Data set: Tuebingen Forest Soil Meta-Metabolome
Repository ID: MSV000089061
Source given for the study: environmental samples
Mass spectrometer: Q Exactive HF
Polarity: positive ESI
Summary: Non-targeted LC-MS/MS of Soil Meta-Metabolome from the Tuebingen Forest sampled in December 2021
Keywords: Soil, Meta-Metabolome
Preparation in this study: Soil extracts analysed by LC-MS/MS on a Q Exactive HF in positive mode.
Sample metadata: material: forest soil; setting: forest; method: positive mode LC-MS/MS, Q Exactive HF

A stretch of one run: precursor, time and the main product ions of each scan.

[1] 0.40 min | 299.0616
285.0301 999
299.0623 714
268.9963 358
91.0574 320
73.0474 309
283.0511 220
187.1122 213
286.0283 207
252.7349 151
173.1333 127
248.7525 120
57.0707 119
131.0856 118
58.0793 113

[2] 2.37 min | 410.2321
74.0970 999
207.0791 434
136.0429 158
319.1332 134
119.0165 99
57.0706 89
87.0444 44

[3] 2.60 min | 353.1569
74.0970 999
353.1533 445
91.0579 323
73.0475 253
285.0095 226
59.0500 75
286.0097 63
57.0707 60
75.1010 47
73.0290 46
92.0576 44
137.0618 39

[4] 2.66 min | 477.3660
182.1905 999
74.0971 312
183.1937 135
303.3341 70
100.1124 64
342.2935 42
93.0481 42

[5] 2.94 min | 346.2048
74.0970 999
218.2328 150
57.0705 117
75.1004 56
149.0963 48
81.0704 47
89.0601 46
273.1147 38
87.0445 33
285.1513 32
151.0395 32
91.0551 31
175.8705 31

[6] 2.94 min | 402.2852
74.0970 999
57.0705 94
75.1001 37

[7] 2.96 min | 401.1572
401.1567 999
74.0970 405
204.0755 178
218.1163 52
57.0705 31
205.0806 26
189.0515 22
75.1002 22
204.0552 14

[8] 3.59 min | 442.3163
74.0970 999
226.1973 353
57.0705 117
91.0580 99
73.0476 88
225.2018 86
89.0603 85
359.0267 66
200.2005 47
227.1998 43
75.1000 38
167.0555 36

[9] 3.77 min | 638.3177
74.0970 999
57.0706 113
188.1778 39
210.0642 39
217.2164 36
198.2001 35
204.0861 33

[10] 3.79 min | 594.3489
74.0970 999
113.0598 124
57.0705 112
217.1721 110
217.1449 96
75.1003 71
303.3280 63
131.0701 43
243.1217 32

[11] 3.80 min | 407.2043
74.0970 999
407.2007 576
389.1936 407
390.1949 112
391.2064 68
224.2789 61
57.0706 55
83.0494 48
121.0642 43
133.1017 39
95.0854 38
101.0600 33

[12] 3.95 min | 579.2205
159.0417 999
579.2175 985
74.0971 855
384.1542 215
175.0368 132
111.0419 128
223.1221 101
219.0618 96
140.0670 92
204.0755 83
223.1001 76
390.8938 73
281.7482 70
522.0248 70

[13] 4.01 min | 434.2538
74.0970 999
57.0706 108
89.0601 37
75.1002 31

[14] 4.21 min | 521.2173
74.0970 999
137.0597 571
175.0747 283
151.0386 266
317.0658 167
140.0680 103
303.3221 77
151.0750 73
145.0648 72
163.0753 72
57.0706 71
107.0499 56
73.0474 52
148.8192 49

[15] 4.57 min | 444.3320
74.0970 999
91.0580 146
73.0474 119
57.0705 84
359.0291 72
167.0555 68
75.1003 57
149.0449 50
225.0429 42
80.9484 36
360.0301 31

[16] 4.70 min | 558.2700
74.0970 999
137.0597 403
218.1343 233
57.0706 92
163.0752 81
151.0751 77
303.3250 50
59.0497 47
149.0599 47
317.0664 47
89.0600 45
75.1003 41
99.0448 38
175.0739 36

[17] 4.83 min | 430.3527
74.0970 999
57.0705 116
75.1003 58
107.0859 42
98.9844 40
123.0808 35
125.0964 33
91.0578 33
73.0471 33
71.0861 32
109.1014 31

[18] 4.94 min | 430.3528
74.0970 999
57.0706 113
75.1002 43
109.0644 36
93.0700 36
107.0858 34

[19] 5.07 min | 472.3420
74.0970 999
399.2525 240
57.0706 88
400.2548 55
219.1339 51
107.0855 48
119.0856 41
121.1013 38
75.1002 38
109.1015 34
105.0700 33
133.1012 33
183.1168 32
125.0961 31

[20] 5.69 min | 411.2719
74.0970 999
411.2717 778
57.0707 78
75.1003 69
95.0860 46
109.1018 41
107.0858 38
93.0703 36
224.2849 35
137.0595 31
121.1013 30

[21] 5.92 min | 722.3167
147.0440 999
74.0970 796
137.0598 545
131.0487 162
163.0750 144
86.0966 118
119.0490 114
175.0750 113
151.0747 111
148.0474 110
222.7426 100
70.0658 92
110.0711 82
105.0700 79

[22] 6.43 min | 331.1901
331.1877 999
313.1795 379
147.0805 356
109.1015 348
251.1791 341
133.1013 335
267.1745 325
217.2453 314
107.0856 286
269.1900 277
315.1948 273
95.0859 266
121.1013 265
285.1840 264

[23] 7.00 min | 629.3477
177.0884 999
207.0989 732
283.1512 245
74.0970 222
208.1021 79
178.0923 78
284.1530 46
253.1407 43
121.1015 38
95.0858 37
109.1014 36
107.0858 34
81.0703 32
131.0858 32

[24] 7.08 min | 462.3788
74.0970 999
57.0706 106
81.0703 64
218.7926 53
75.1003 49
95.0859 43
93.0703 40
133.1014 37
121.1017 36
107.0859 32

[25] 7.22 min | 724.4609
86.0970 999
74.0971 499
369.2131 147
391.2102 146
199.1801 71
57.0707 67
373.1973 52
389.1927 51
370.2151 50
256.1286 48
227.1752 46
122.0813 42
87.1002 41
107.0857 41

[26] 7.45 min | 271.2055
271.2050 999
109.1015 822
95.0858 778
81.0703 700
145.1011 603
133.1013 584
147.1166 578
159.1166 563
227.1426 560
88.0760 558
119.0854 558
173.1330 550
107.0857 480
254.2489 473

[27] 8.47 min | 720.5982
74.0970 999
279.2318 153
57.0706 115
95.0860 54
81.0704 50
75.1003 47
297.2424 46
109.1015 42
280.2354 32
261.2210 31

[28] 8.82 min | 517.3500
417.2608 999
319.1878 321
418.2640 280
517.3470 224
221.1147 178
222.1223 171
124.0496 168
74.0970 102
320.1907 67
419.2668 51
109.0264 45
137.0589 43
109.1013 43
95.0862 39

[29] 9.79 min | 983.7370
983.7366 999
669.4919 11
74.0970 10
245.9209 10
109.1014 10
81.0704 10
651.4819 9
107.0858 9
95.0862 9
121.1013 8
133.1015 7
159.1169 7
147.1165 7
246.1721 7

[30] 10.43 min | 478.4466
74.0970 999
57.0705 100
75.1003 48
